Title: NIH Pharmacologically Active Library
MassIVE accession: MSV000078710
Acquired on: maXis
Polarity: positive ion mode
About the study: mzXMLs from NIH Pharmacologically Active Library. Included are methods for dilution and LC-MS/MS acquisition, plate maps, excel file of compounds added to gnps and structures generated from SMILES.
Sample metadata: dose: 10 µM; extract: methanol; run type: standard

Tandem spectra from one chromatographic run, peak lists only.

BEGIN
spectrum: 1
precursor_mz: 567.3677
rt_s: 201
M/Z;Intensity
110.0999;48.22
123.1134;24.11
145.0553;20.09
166.1568;19.64
171.9605;20.53
202.1030;20.98
227.1355;36.16
245.1490;20.98
247.9308;19.64
284.1828;27.22
285.1806;33.94
368.2790;20.09
377.9746;23.22
402.2180;19.20
434.5188;20.53
485.2829;33.47
487.2972;22.33
567.3645;100.00
END

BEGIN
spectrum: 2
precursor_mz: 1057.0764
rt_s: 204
M/Z;Intensity
136.0756;42.75
140.0625;31.88
175.0274;22.46
185.1167;36.96
201.9953;33.33
421.3682;54.35
540.7409;29.71
541.8893;26.10
565.9460;21.74
679.9710;24.63
706.6812;23.19
725.0472;23.91
770.3763;23.19
944.0010;100.00
946.0972;28.98
988.7844;21.74
1039.9222;26.10
1044.4327;27.54
END

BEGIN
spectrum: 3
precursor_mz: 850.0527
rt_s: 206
M/Z;Intensity
221.9134;18.44
239.9451;17.35
268.2299;16.24
287.9820;16.98
299.9315;16.24
432.8315;14.39
500.9940;15.50
583.9564;13.65
586.9759;16.24
635.9801;13.65
655.9832;17.71
675.9644;19.92
677.0007;13.65
689.8469;18.44
693.9565;18.08
807.9989;100.00
808.0612;18.44
808.9972;19.92
END

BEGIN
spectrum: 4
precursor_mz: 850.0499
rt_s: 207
M/Z;Intensity
154.0946;16.38
176.8174;20.17
258.9566;16.38
284.1850;21.01
391.9344;26.05
458.4715;17.65
462.7558;19.32
471.9418;20.59
512.9188;18.07
516.9396;16.38
581.9627;19.75
618.9109;16.38
622.7046;16.38
675.9790;21.01
695.9877;20.59
804.9287;18.91
806.8158;16.38
807.9942;100.00
END

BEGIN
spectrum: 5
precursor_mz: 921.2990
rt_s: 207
M/Z;Intensity
250.9137;15.80
321.9326;11.19
341.9366;20.09
350.9615;9.81
433.9453;9.36
451.9442;10.74
453.9494;29.15
454.9319;15.03
563.9769;10.43
565.9600;28.52
566.9512;13.95
657.9773;13.34
675.9893;9.66
677.9710;68.70
678.1485;10.43
678.9730;14.58
789.9927;100.00
790.9903;14.88
END

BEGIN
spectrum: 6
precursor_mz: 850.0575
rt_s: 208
M/Z;Intensity
182.9729;32.86
199.0753;41.43
292.9242;32.15
299.9316;31.42
312.1838;31.42
392.9080;30.71
397.8747;26.44
440.0206;28.56
449.0551;27.86
454.9452;28.56
502.7554;29.30
596.8395;27.15
612.1606;27.86
675.9732;60.69
727.8694;26.44
807.9853;100.00
808.9519;28.56
809.0067;45.70
END

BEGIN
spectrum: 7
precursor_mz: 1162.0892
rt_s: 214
M/Z;Intensity
75.0055;22.91
160.0761;15.42
165.9176;14.17
181.0450;33.33
239.0963;37.08
239.1258;20.42
241.0662;100.00
242.0633;21.25
243.0629;22.50
303.9850;15.83
417.9153;13.75
471.4575;20.42
557.7709;17.50
907.9833;13.75
911.3690;17.08
924.7444;15.42
934.7700;15.83
946.8451;17.08
END

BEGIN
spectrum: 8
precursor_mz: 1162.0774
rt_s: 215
M/Z;Intensity
238.1393;28.12
239.0860;21.88
240.0902;27.49
241.0717;100.00
242.0759;25.63
245.0841;24.38
384.7374;23.12
610.7828;26.25
613.6686;27.49
652.7130;23.75
699.3890;30.62
736.2435;33.13
761.2729;28.76
835.7614;23.75
865.1644;24.38
899.6725;33.74
971.8732;23.12
975.3261;26.25
END

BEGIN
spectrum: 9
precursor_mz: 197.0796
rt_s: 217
M/Z;Intensity
79.0685;34.01
105.0040;41.24
106.9875;36.08
114.0121;36.08
116.9272;49.49
138.9520;31.96
156.9576;48.46
170.8451;56.69
172.0778;38.13
174.9782;34.01
189.0340;27.83
194.0914;39.18
194.9381;10.31
195.0906;100.00
END

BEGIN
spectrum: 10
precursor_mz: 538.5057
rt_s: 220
M/Z;Intensity
98.0975;58.45
138.9061;69.24
176.0375;100.00
185.9572;67.68
187.8455;60.01
203.9204;55.37
215.1612;89.21
249.0071;61.52
311.8955;83.06
312.9685;67.68
335.1756;53.86
339.9958;55.37
341.1523;76.90
364.0134;52.29
395.9754;69.24
406.8252;69.24
462.9953;49.22
519.2303;52.29
END

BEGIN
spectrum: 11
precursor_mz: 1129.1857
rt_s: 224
M/Z;Intensity
82.0120;10.14
123.0839;15.61
134.8315;9.74
135.0824;23.54
188.0338;11.77
191.1373;10.35
207.0944;12.98
208.1689;100.00
208.2060;8.11
209.1754;37.52
210.1792;10.14
250.1796;8.32
520.1425;10.55
613.5353;9.94
805.0865;8.92
906.8982;8.72
922.0471;9.33
943.5776;8.52
END

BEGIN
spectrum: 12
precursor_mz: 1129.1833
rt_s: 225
M/Z;Intensity
66.0201;25.95
135.0777;22.17
158.9600;21.62
207.1476;27.03
208.0681;23.78
208.1702;100.00
209.1799;22.71
210.1927;22.71
211.1658;24.33
246.0820;23.78
286.0837;21.62
392.4505;25.42
441.2949;24.87
516.7391;23.78
770.9404;25.95
796.6379;25.42
802.5021;29.20
817.8542;25.95
END

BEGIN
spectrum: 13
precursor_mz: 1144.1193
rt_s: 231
M/Z;Intensity
124.9234;13.15
138.9577;12.50
219.8399;17.94
222.1329;12.82
223.0916;100.00
224.0981;14.75
227.0933;11.54
228.1202;13.15
281.9113;12.18
294.1301;12.82
296.1280;11.86
334.0251;12.18
412.0201;13.46
540.9079;13.46
756.7048;12.50
830.6363;12.82
923.0079;13.46
943.9922;17.63
END

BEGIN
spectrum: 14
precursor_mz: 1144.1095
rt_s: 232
M/Z;Intensity
96.0385;9.61
166.8187;10.89
176.8729;11.32
182.8733;7.90
197.0362;7.05
223.0924;100.00
224.0974;7.69
224.1027;7.26
243.9387;7.48
294.1176;7.05
295.1341;10.89
507.1248;6.84
744.1379;8.54
832.9727;6.84
944.0182;14.53
944.9595;8.97
945.0024;7.26
1040.4301;7.26
END

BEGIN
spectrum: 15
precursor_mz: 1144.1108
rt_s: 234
M/Z;Intensity
99.9016;10.87
149.9524;8.26
223.0936;100.00
225.0914;9.13
225.1451;10.00
241.1059;8.04
261.9308;8.91
291.9679;9.35
295.1426;12.39
344.6574;10.65
393.9899;11.74
502.7645;8.04
617.7529;8.26
828.7679;11.08
844.6515;8.48
905.2330;8.26
943.9914;23.27
955.6479;9.78
END

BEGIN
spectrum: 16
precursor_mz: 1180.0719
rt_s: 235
M/Z;Intensity
109.8599;9.06
188.9985;16.53
218.2317;8.00
256.0565;11.73
258.0618;8.53
259.0601;100.00
261.0650;11.47
292.9856;8.80
441.7675;10.93
728.6645;9.06
805.7305;8.53
831.7211;9.06
856.9411;12.27
862.4207;8.53
877.7138;8.80
878.4215;11.20
943.9968;12.00
944.9684;10.40
END

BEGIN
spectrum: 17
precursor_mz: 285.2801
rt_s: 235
M/Z;Intensity
107.0843;38.53
109.0998;28.69
114.9577;34.42
150.0962;29.52
154.0699;30.32
158.9299;40.16
171.1028;27.05
184.1151;75.39
185.1235;100.00
186.1255;31.96
188.1021;38.53
198.1273;39.36
199.1259;34.42
204.9164;26.22
205.0162;39.36
243.0288;44.26
260.9428;32.79
268.2138;31.15
END

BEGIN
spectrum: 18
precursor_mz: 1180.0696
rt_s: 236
M/Z;Intensity
165.8508;18.99
223.1098;21.00
252.8276;17.50
259.0545;100.00
259.1516;20.50
260.0659;26.49
573.0467;24.50
634.8160;18.01
717.2013;18.99
770.8514;16.50
824.5838;15.50
875.5798;18.99
875.7329;29.00
916.0427;17.00
939.8144;15.50
943.7357;18.01
943.9951;54.98
944.9937;17.50
END

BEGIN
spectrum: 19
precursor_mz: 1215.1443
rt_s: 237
M/Z;Intensity
249.0725;10.44
253.2803;14.49
259.0632;14.21
294.0730;15.65
294.1343;100.00
295.1314;40.28
295.2061;9.28
296.1249;14.78
561.6786;11.60
599.8771;10.72
653.8211;11.60
704.8412;12.46
775.1898;9.86
785.5812;10.14
833.3627;11.60
854.6346;11.30
959.7673;17.68
1004.5114;12.76
END

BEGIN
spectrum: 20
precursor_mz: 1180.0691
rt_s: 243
M/Z;Intensity
114.9363;11.36
241.2726;13.92
255.2481;15.34
259.0562;100.00
260.0603;24.72
277.0747;13.35
286.9258;12.21
356.1428;15.05
425.0492;13.35
535.5608;12.21
653.7908;12.78
758.7811;17.61
773.0360;11.36
830.5845;13.07
944.0010;37.79
944.9616;16.20
1100.6934;11.93
1128.5009;14.21
END

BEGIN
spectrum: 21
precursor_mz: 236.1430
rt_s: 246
M/Z;Intensity
65.9667;23.07
98.0974;24.26
112.9033;21.30
124.1125;20.72
136.0516;66.26
136.0845;27.22
137.0544;23.07
138.0511;23.07
142.1231;100.00
143.1311;32.54
154.9059;25.44
156.9762;27.81
168.0599;23.67
182.9728;21.90
198.9348;23.67
199.1454;27.22
206.1575;21.30
218.9465;24.26
END

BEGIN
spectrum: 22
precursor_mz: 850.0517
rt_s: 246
M/Z;Intensity
176.0030;34.08
328.9558;53.32
369.9303;31.86
440.8598;28.15
536.7726;34.08
567.8700;34.08
569.4742;30.37
583.9724;30.37
605.8487;37.77
655.9756;27.42
664.8393;34.08
675.9783;49.63
676.9910;28.15
679.4936;29.64
679.7426;26.66
781.8704;28.15
808.0035;100.00
808.9896;32.59
END

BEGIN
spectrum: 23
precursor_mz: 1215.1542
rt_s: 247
M/Z;Intensity
178.0819;7.23
252.2488;8.37
293.0909;7.23
293.1846;5.75
293.8069;7.39
294.1298;100.00
295.1282;15.93
296.1219;13.31
296.1474;7.06
572.7609;7.56
651.0200;6.24
762.7168;7.71
813.0964;7.39
840.1101;6.73
844.7777;9.36
862.2621;6.90
893.6223;6.57
993.0009;10.18
END

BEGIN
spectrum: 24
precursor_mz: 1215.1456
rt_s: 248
M/Z;Intensity
105.0591;9.97
107.9635;7.60
122.0900;7.77
162.8453;6.93
191.7858;7.60
195.1883;8.78
243.8050;7.60
255.7667;6.42
266.1381;6.42
294.1289;100.00
295.1343;19.59
296.1322;10.81
332.9602;9.46
636.0204;7.60
918.0865;6.93
968.2463;7.94
1030.7458;7.60
1031.8132;6.59
END

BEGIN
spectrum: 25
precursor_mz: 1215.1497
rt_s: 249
M/Z;Intensity
85.9700;3.69
96.0815;4.23
128.0820;3.46
135.0442;3.85
143.8162;3.38
197.0424;3.46
215.1058;3.38
251.0871;3.08
282.9416;4.77
294.0017;3.15
294.1305;100.00
295.1339;29.22
296.1288;10.61
298.1386;3.38
559.0361;3.46
670.7805;3.38
943.9567;3.15
END

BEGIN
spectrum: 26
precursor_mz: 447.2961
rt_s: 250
M/Z;Intensity
50.9606;25.66
185.0816;21.30
197.0502;16.96
213.0441;13.05
218.7907;13.05
245.9447;22.61
247.8493;20.87
265.0808;13.92
270.8638;13.92
292.9311;17.82
299.9593;14.78
317.8286;16.96
317.9670;15.65
341.2370;13.48
382.9631;13.92
393.2711;16.09
418.0821;13.92
447.2923;100.00
END

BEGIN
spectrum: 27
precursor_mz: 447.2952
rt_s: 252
M/Z;Intensity
196.1377;78.82
211.9388;86.56
229.0743;100.00
238.8982;67.31
246.9478;61.56
252.9102;73.07
253.0653;82.69
258.1565;88.44
262.9239;86.56
294.1231;90.38
295.8474;61.56
304.8602;92.31
309.1040;65.38
310.3791;90.38
311.0246;78.82
364.2377;92.31
376.2431;94.25
425.8049;61.56
END

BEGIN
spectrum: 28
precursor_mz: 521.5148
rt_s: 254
M/Z;Intensity
133.9824;63.62
135.0419;60.01
139.0446;100.00
259.9536;78.17
260.8497;60.01
261.8181;89.11
322.8335;81.84
331.9733;58.20
336.3611;30.91
352.1840;47.27
383.9531;63.62
391.2294;50.93
402.7769;52.73
413.9214;70.90
424.9962;43.63
433.9548;60.01
435.3116;36.35
509.9167;69.09
END

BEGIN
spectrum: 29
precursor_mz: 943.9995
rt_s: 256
M/Z;Intensity
285.0478;39.14
317.9669;52.20
391.3315;33.69
451.4834;46.73
506.2735;46.73
526.1101;34.79
576.7167;45.65
602.7422;32.62
615.3309;50.00
617.7870;39.14
629.6218;34.79
713.7625;32.62
739.7411;45.65
740.6996;36.96
745.8000;50.00
787.7029;38.04
806.0126;38.04
943.9882;100.00
END

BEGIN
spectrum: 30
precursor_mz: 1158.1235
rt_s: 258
M/Z;Intensity
100.0608;17.93
181.1067;17.59
191.1938;13.79
213.0645;13.79
235.9912;13.45
236.1590;16.21
237.1090;100.00
237.1449;17.24
238.1167;15.17
239.0890;14.14
241.1677;13.79
488.8053;15.17
605.9915;15.17
743.8016;14.14
807.9242;16.21
943.9736;28.96
945.0067;16.89
958.3447;13.79
END

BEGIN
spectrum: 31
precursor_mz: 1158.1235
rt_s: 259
M/Z;Intensity
175.0960;11.16
210.0480;10.48
236.9609;10.71
237.1097;100.00
238.1120;11.16
239.0988;11.16
239.1531;10.25
240.1116;9.80
241.0691;12.07
241.1923;9.56
255.1178;11.61
269.1761;9.56
295.1151;9.56
366.6916;10.93
433.9877;11.39
685.4057;10.71
944.0184;9.11
1011.2287;9.56
END

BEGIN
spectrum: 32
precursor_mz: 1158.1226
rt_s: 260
M/Z;Intensity
104.0090;8.09
107.9655;10.85
128.0639;11.83
128.9528;9.08
156.9513;8.68
237.1087;100.00
238.1115;20.72
239.1165;16.17
240.0807;8.28
255.1106;8.48
751.7471;8.28
786.7311;8.87
820.2576;7.89
882.7383;8.87
943.9659;15.78
943.9902;9.86
944.0181;9.86
1021.3866;9.86
END

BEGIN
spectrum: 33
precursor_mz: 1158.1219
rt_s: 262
M/Z;Intensity
202.2525;5.01
206.2546;6.40
235.1344;4.48
235.1840;4.69
237.0673;5.65
237.1112;100.00
238.1113;19.19
239.1167;6.40
240.1145;5.22
302.8925;5.97
685.4155;4.58
783.6577;5.44
872.0495;4.69
934.5498;5.12
943.9607;6.82
943.9955;11.94
944.0450;5.44
945.0437;4.69
END

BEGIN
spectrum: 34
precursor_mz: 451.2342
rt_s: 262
M/Z;Intensity
137.0940;29.44
147.1045;20.25
179.0819;20.25
189.0119;29.44
202.1647;22.08
212.1008;20.25
232.7941;22.71
236.1586;22.08
237.0097;26.39
237.1089;100.00
238.1117;23.32
239.0886;21.47
279.2074;22.08
331.1501;23.93
334.2286;24.54
347.8047;20.86
376.8373;29.44
378.8336;21.47
END

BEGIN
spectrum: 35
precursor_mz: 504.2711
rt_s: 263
M/Z;Intensity
124.0106;57.34
277.1955;53.33
331.1826;59.99
346.1400;59.99
366.7444;65.31
376.1690;54.64
386.7302;55.99
403.2156;65.31
440.2451;70.66
442.2624;54.64
452.2020;62.65
452.2396;57.34
461.2661;59.99
462.1942;58.65
486.2506;100.00
487.2705;64.00
488.3058;54.64
491.2893;62.65
END

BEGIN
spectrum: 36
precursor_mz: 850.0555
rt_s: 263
M/Z;Intensity
161.0266;18.98
291.9707;22.79
389.1999;18.14
431.9543;17.30
436.2497;16.46
451.7874;15.61
451.9354;18.57
553.3181;17.72
563.9634;38.82
583.9654;25.32
585.2551;16.88
608.2412;19.84
656.9338;16.88
656.9695;18.98
726.2047;17.72
808.0030;100.00
809.0175;20.25
820.3194;22.36
END

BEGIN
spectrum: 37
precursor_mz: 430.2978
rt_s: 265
M/Z;Intensity
131.0906;50.98
142.0766;50.98
146.1069;45.00
157.1047;50.98
165.0572;46.00
169.0987;48.00
170.1070;50.00
170.9933;45.00
172.1117;50.98
184.1215;46.00
197.1340;56.98
199.0752;45.00
199.1427;100.00
209.1347;50.98
227.1802;70.02
310.2244;46.00
337.2358;49.00
338.2578;46.00
END

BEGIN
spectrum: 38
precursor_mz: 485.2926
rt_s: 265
M/Z;Intensity
109.1070;38.57
133.1059;28.93
135.1111;26.90
172.1456;25.39
209.1309;25.39
211.1454;27.42
227.1797;27.42
238.2032;29.96
239.1779;36.55
241.1674;30.96
242.1946;26.39
315.9576;29.44
337.2525;100.00
386.8949;25.88
404.3438;26.39
412.2898;28.42
413.2631;59.91
470.2852;70.07
END

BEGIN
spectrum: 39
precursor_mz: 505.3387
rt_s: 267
M/Z;Intensity
150.0278;4.27
193.9306;3.64
232.8884;4.18
245.1680;4.00
279.3373;4.35
280.8896;5.33
293.8684;4.00
301.2186;3.73
325.1870;3.56
375.2668;3.64
392.0996;3.64
395.0570;5.07
406.2311;3.91
456.7085;4.00
472.2441;3.56
485.9577;3.73
499.1559;5.96
505.3325;100.00
END

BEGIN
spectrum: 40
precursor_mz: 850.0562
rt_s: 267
M/Z;Intensity
139.0750;26.81
145.0503;32.03
299.9212;23.54
337.0949;31.37
362.8333;29.42
436.7489;24.18
499.8943;25.49
504.9980;24.84
523.9712;25.49
563.9706;28.10
632.8270;24.18
639.3878;36.60
808.0076;100.00
808.0776;25.49
808.9668;52.93
809.0385;26.81
809.2139;22.88
809.9917;31.37
END

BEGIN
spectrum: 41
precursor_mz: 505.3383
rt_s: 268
M/Z;Intensity
128.9597;10.42
151.9673;11.53
212.0170;11.31
238.8705;12.41
253.1128;9.31
264.0061;13.96
264.8832;8.42
273.1616;9.31
286.9463;13.09
291.7095;13.09
312.9651;10.86
315.9297;8.42
332.8587;9.09
373.3494;8.42
390.9381;9.98
412.3719;8.87
486.2477;9.98
505.3348;100.00
END

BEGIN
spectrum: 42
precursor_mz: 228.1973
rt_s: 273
M/Z;Intensity
91.0551;38.84
97.9919;39.79
101.9710;41.75
105.0692;34.96
105.9422;39.79
109.1018;100.00
110.9536;35.91
116.0614;46.61
120.9593;40.77
131.9672;39.79
142.9843;43.70
144.0764;42.72
158.0966;37.87
184.0756;50.49
185.1113;41.75
187.0961;37.87
193.9750;51.46
209.0798;47.58
END

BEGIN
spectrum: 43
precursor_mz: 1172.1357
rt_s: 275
M/Z;Intensity
216.0496;9.69
234.0105;11.87
239.7848;9.44
242.1483;10.17
249.1386;10.17
250.1795;14.28
251.1244;100.00
252.1301;18.88
397.3666;12.59
457.8534;10.41
661.7283;16.22
755.6649;10.41
842.9223;9.92
858.2055;10.17
943.9801;9.92
944.0009;18.88
945.0646;9.69
952.4075;9.92
END

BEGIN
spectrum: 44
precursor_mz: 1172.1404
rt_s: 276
M/Z;Intensity
169.8321;15.59
249.1443;10.02
250.1828;11.36
251.1251;100.00
251.1754;8.24
252.1282;16.93
255.0988;8.91
562.0046;10.02
611.7275;9.58
615.9830;7.57
629.2975;8.02
652.1739;8.24
659.8408;7.79
862.5903;11.58
919.2873;12.47
943.9847;21.83
992.8200;8.24
1011.0328;8.47
END

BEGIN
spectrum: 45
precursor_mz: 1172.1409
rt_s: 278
M/Z;Intensity
82.9030;9.67
93.0679;7.21
134.9956;7.21
193.0919;6.33
216.1258;6.33
250.1795;8.09
251.1250;100.00
252.0657;7.73
252.1296;44.46
285.1017;7.91
392.0682;8.79
531.2449;6.68
647.5265;11.25
843.4313;7.38
851.3455;9.49
857.9611;8.09
943.9903;11.25
1122.4321;7.91
END

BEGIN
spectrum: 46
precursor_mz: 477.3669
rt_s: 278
M/Z;Intensity
153.8970;17.54
169.1532;12.28
174.0048;14.62
196.8212;13.45
201.0149;15.50
203.0773;12.28
218.0877;19.89
234.9768;13.16
239.9175;17.54
250.1754;100.00
251.1238;32.74
251.1835;33.33
252.1333;22.51
313.1939;12.57
326.0132;13.45
394.0609;17.83
394.1834;11.69
451.1200;11.40
END

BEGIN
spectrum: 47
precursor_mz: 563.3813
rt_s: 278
M/Z;Intensity
61.0398;78.41
155.0770;80.36
177.9891;92.12
203.0205;76.47
211.9126;82.35
224.9420;78.41
226.9494;90.18
228.1353;78.41
253.9779;76.47
280.8030;84.30
332.1727;78.41
360.8496;82.35
381.0453;100.00
417.5044;86.24
425.0822;76.47
441.2949;96.06
473.1920;84.30
494.2325;90.18
END

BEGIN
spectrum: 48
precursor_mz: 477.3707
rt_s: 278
M/Z;Intensity
106.0283;6.20
121.1046;6.67
157.0936;6.20
229.9124;6.51
235.0652;6.05
248.1815;5.74
249.1104;5.74
249.1544;5.89
250.1135;6.05
250.1779;100.00
250.2474;8.53
251.1266;19.85
251.1780;16.43
252.1851;9.45
267.0904;6.67
293.1423;6.67
349.2394;6.05
475.3136;8.37
END

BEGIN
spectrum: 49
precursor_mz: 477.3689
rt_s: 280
M/Z;Intensity
48.0564;14.93
105.0020;16.33
115.0367;14.93
135.0048;12.40
187.0063;12.40
201.8764;12.67
233.0829;12.95
242.8985;14.09
249.7957;14.09
250.1786;100.00
251.1797;27.61
252.1819;16.33
263.8476;17.75
292.8016;15.21
313.2115;12.67
344.9899;12.40
359.2408;14.65
475.3202;12.40
END

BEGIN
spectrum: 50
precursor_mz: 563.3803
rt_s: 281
M/Z;Intensity
82.0066;1.72
144.0980;1.99
215.1204;1.65
234.1203;1.59
250.1801;1.65
254.9304;1.55
273.1652;2.02
275.9052;1.75
310.1616;1.86
310.8876;2.09
330.8790;1.89
417.9682;2.16
423.0945;1.69
487.3300;2.16
493.3834;1.62
560.0577;1.69
561.5895;1.59
563.3751;100.00
END

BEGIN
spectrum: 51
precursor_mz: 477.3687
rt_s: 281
M/Z;Intensity
65.9102;12.50
71.0967;12.81
89.8682;14.33
91.0570;14.33
151.9526;11.89
180.0716;15.86
180.1517;12.81
211.1485;17.08
242.1918;14.64
248.1395;12.19
250.1801;100.00
251.1779;22.86
252.1865;11.58
298.9708;10.67
334.7750;11.58
372.2849;10.36
429.2781;14.03
475.3123;24.69
END

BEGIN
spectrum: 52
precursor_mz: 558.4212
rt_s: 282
M/Z;Intensity
117.0889;79.98
170.9753;86.67
201.0487;60.01
247.0071;56.69
264.1193;58.35
271.8539;93.31
273.9713;58.35
315.8518;56.69
319.1819;63.33
321.8186;78.32
329.0677;70.02
330.4085;100.00
351.2881;53.32
368.4508;78.32
383.8828;71.68
462.7685;51.66
481.2791;60.01
501.2082;71.68
END

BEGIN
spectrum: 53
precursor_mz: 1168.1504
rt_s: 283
M/Z;Intensity
59.0014;10.06
134.0123;11.24
186.0115;15.38
222.1507;9.47
247.1303;100.00
247.1885;10.95
247.3137;16.86
248.1329;11.83
250.1782;27.22
251.1248;20.72
509.6918;10.95
582.5483;13.01
648.6815;11.54
881.2551;12.13
943.9884;33.13
944.1093;10.06
945.0123;14.79
1142.7402;11.83
END

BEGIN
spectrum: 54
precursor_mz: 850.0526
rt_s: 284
M/Z;Intensity
101.9470;40.82
236.9456;41.85
276.9707;47.95
328.9594;42.85
337.1718;42.85
375.9118;41.85
424.8689;48.97
429.9546;41.85
441.9934;50.00
446.3347;50.00
500.8383;40.82
543.9535;53.08
587.8011;46.95
616.0916;41.85
623.4645;44.90
807.8617;59.18
808.0116;100.00
810.0128;44.90
END

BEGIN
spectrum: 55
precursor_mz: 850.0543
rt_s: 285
M/Z;Intensity
268.0540;21.90
409.7973;20.72
411.9441;22.49
451.9531;26.03
455.7310;21.90
457.1256;32.54
522.9651;24.85
561.9669;20.12
563.9786;26.64
591.9291;20.72
635.9604;19.53
638.5177;26.64
675.9865;24.26
750.1059;30.18
807.9902;100.00
808.9973;19.53
810.0071;20.72
812.7341;20.12
END

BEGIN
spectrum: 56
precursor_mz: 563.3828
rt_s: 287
M/Z;Intensity
181.0531;36.21
192.0975;38.79
230.1871;39.66
249.1450;42.25
262.0757;62.06
271.8408;33.62
309.8462;38.79
317.1832;31.90
323.2269;38.79
348.1653;39.66
370.0647;32.75
410.0834;33.62
434.3611;31.90
441.8805;49.13
463.4666;38.79
470.4339;32.75
554.8088;32.75
561.3567;100.00
END

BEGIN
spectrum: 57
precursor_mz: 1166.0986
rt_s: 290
M/Z;Intensity
107.9659;19.40
241.0626;20.26
242.8985;15.94
245.0777;100.00
246.0781;24.13
247.1243;21.12
251.1313;20.69
252.1859;16.38
352.8865;21.12
412.9420;15.94
678.4572;15.94
788.8769;16.38
812.1500;15.94
833.0649;15.94
839.9727;15.94
887.6895;17.68
922.9480;22.84
944.0168;18.53
END

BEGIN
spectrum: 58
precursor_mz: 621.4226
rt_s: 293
M/Z;Intensity
79.8793;10.00
149.1345;9.56
278.8851;8.26
305.2006;8.91
323.2411;8.04
394.9383;13.48
440.9478;7.39
451.3016;9.35
491.9033;9.35
511.1891;6.96
551.2328;7.82
573.3091;7.39
583.2113;9.78
601.9460;7.61
607.5501;7.61
617.7870;11.08
619.3265;7.82
621.4153;100.00
END

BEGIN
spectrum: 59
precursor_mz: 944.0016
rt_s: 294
M/Z;Intensity
222.9792;52.17
237.1295;100.00
358.8976;54.34
361.9544;76.10
413.9698;73.90
528.8575;60.88
538.2312;78.24
571.1002;43.49
572.6328;93.46
573.5714;34.78
580.0963;97.80
583.9471;36.95
687.7422;93.46
695.7302;78.24
721.1730;73.90
854.3852;76.10
915.8266;58.71
922.0107;89.12
END

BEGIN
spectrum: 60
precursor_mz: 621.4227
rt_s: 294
M/Z;Intensity
139.0751;3.78
163.1528;3.78
261.1486;2.91
274.7691;2.55
299.9351;2.69
367.8244;2.84
371.2392;3.49
406.2072;2.69
424.8689;3.05
433.9380;2.91
434.8257;3.20
452.5372;2.62
469.0018;3.13
470.2224;3.71
490.5294;2.91
537.7373;2.62
550.6490;3.49
621.4161;100.00
END

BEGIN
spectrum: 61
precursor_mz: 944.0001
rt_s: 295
M/Z;Intensity
214.7674;43.63
406.1713;35.45
442.4917;30.00
447.1047;40.92
487.4027;32.74
502.7780;32.74
527.1519;31.81
528.7708;39.99
529.7689;40.92
599.6683;34.55
623.2759;41.82
649.1584;31.81
649.5388;41.82
672.4467;45.46
773.0643;37.28
799.1569;31.81
922.0172;44.56
944.0045;100.00
END

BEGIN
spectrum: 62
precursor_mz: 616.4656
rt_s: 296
M/Z;Intensity
99.0797;65.38
155.9880;80.76
273.8957;78.86
299.6974;73.10
313.2539;75.00
349.7827;78.86
383.2748;78.86
404.4964;100.00
413.4599;69.24
441.3243;63.48
447.8499;67.29
462.8586;76.90
475.6936;98.10
490.2189;71.14
496.0706;63.48
551.2799;73.10
566.9083;78.86
613.2990;73.10
END

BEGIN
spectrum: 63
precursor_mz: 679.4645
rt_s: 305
M/Z;Intensity
106.0611;16.75
128.9506;20.81
203.0687;18.79
210.9056;17.76
331.2230;19.29
347.8905;18.27
372.8611;22.34
401.8387;21.33
409.7932;21.33
417.9641;22.34
424.4833;21.33
480.9691;21.33
500.7002;18.79
542.7769;23.85
544.7754;20.81
564.0400;17.26
569.8072;20.30
679.4544;100.00
END

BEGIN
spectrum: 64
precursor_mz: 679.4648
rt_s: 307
M/Z;Intensity
175.8896;80.00
235.1689;70.92
245.0839;61.84
290.8194;60.00
321.1512;80.00
331.0962;72.76
342.1787;65.46
363.0950;78.23
380.8510;61.84
474.9513;65.46
521.0006;80.00
529.2191;81.84
557.1786;69.11
576.1721;72.76
604.4489;100.00
608.5023;65.46
636.4120;72.76
675.6448;74.54
END

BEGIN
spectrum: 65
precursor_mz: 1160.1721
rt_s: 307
M/Z;Intensity
134.9817;22.13
150.0888;16.17
192.8291;17.02
239.1608;100.00
240.1650;19.15
241.0679;22.13
243.1032;19.15
292.1685;17.02
413.2776;15.75
471.0901;15.75
489.3949;17.87
824.1558;18.73
844.8535;17.02
852.1119;16.17
943.9941;42.55
972.1705;21.28
1010.5769;16.17
1023.8882;20.00
END

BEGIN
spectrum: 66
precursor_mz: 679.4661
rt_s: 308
M/Z;Intensity
161.0168;3.14
257.1086;2.93
311.9026;2.93
323.1124;3.84
347.8237;2.66
377.3943;2.73
388.1098;3.63
410.1600;2.80
429.9134;3.00
432.8111;3.00
435.1620;2.66
456.9002;2.80
482.1003;2.87
507.4343;2.93
660.7971;3.42
664.4551;3.14
673.7529;3.00
679.4584;100.00
END

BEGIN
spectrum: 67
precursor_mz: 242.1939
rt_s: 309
M/Z;Intensity
98.9787;20.79
128.0662;7.53
142.9892;9.32
156.0757;23.66
169.0963;18.64
170.1075;17.57
171.0092;11.11
171.1029;100.00
172.0727;13.26
172.1065;16.85
179.0422;14.33
181.0907;13.26
182.0988;14.33
183.0915;12.55
184.1174;14.70
186.1283;13.26
201.0093;15.77
226.1227;11.83
END

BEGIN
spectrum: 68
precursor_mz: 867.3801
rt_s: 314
M/Z;Intensity
141.9557;4.01
259.0622;3.59
296.8958;4.35
353.2192;3.93
393.2119;3.93
417.7077;3.67
426.0553;4.35
437.1829;4.18
437.1999;5.04
451.0269;4.78
453.1657;100.00
454.1749;28.34
455.1679;16.48
456.1685;5.21
601.1017;3.84
629.2375;6.40
657.3889;4.70
695.1108;4.10
END

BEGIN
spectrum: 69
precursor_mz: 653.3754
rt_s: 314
M/Z;Intensity
99.0777;7.15
182.0426;8.11
216.8930;6.52
271.0013;8.26
303.1135;8.43
346.4072;6.68
371.4251;6.68
377.8855;7.47
390.9143;7.95
412.9297;7.31
428.8575;6.84
430.8837;6.84
437.1931;100.00
438.1935;33.06
438.6523;7.79
439.2003;10.17
543.1182;6.68
651.4116;8.59
END

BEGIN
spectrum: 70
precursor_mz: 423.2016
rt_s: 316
M/Z;Intensity
145.0504;13.07
202.0999;14.59
224.2381;17.32
228.0632;13.67
229.0772;13.07
242.9388;11.25
248.8686;14.28
252.8373;17.02
283.8294;15.20
287.1418;10.64
290.8976;18.85
295.1938;11.25
307.0777;10.94
331.2194;12.46
342.3150;11.85
384.8544;14.59
385.9328;10.94
423.1957;100.00
END

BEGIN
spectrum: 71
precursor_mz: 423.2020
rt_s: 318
M/Z;Intensity
140.9945;12.34
166.0842;10.83
171.1157;9.83
181.0423;10.83
212.0081;11.08
215.0619;9.07
220.9094;16.63
225.0045;10.83
238.0036;13.85
248.8308;10.83
256.9712;13.35
268.0669;9.07
268.1190;10.58
326.9048;10.58
347.8680;15.61
353.2040;11.33
358.7315;14.61
423.1960;100.00
END

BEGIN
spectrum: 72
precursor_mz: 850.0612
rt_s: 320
M/Z;Intensity
111.1172;25.63
226.9434;26.29
243.1032;27.56
249.1764;26.93
294.9476;26.93
299.9316;24.35
423.8069;33.33
438.2938;25.63
549.9626;25.63
583.5671;35.89
590.0565;26.93
620.5357;28.86
640.0272;25.63
675.9977;48.71
682.1010;26.93
807.9977;100.00
809.0035;25.00
810.0136;29.49
END

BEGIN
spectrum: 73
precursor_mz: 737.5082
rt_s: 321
M/Z;Intensity
238.1360;71.18
275.1191;66.13
315.8378;96.63
327.2075;66.13
349.2470;66.13
370.0840;67.81
375.9422;64.38
428.8620;66.13
434.9671;67.81
465.8651;61.01
469.9033;72.86
541.2927;100.00
557.4845;62.73
562.7743;67.81
569.1047;72.86
570.3113;77.98
610.8961;76.29
724.5982;77.98
END

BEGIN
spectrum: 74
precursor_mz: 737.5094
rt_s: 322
M/Z;Intensity
151.1222;4.93
220.9364;4.37
284.9037;4.25
323.8358;4.59
342.9416;4.93
355.9104;4.59
364.1733;5.15
417.8145;4.25
433.0310;5.26
438.1819;5.04
460.8810;4.93
488.3481;5.49
513.2844;4.82
526.0925;6.16
640.6475;4.70
667.1365;5.15
725.6972;4.70
737.4995;100.00
END
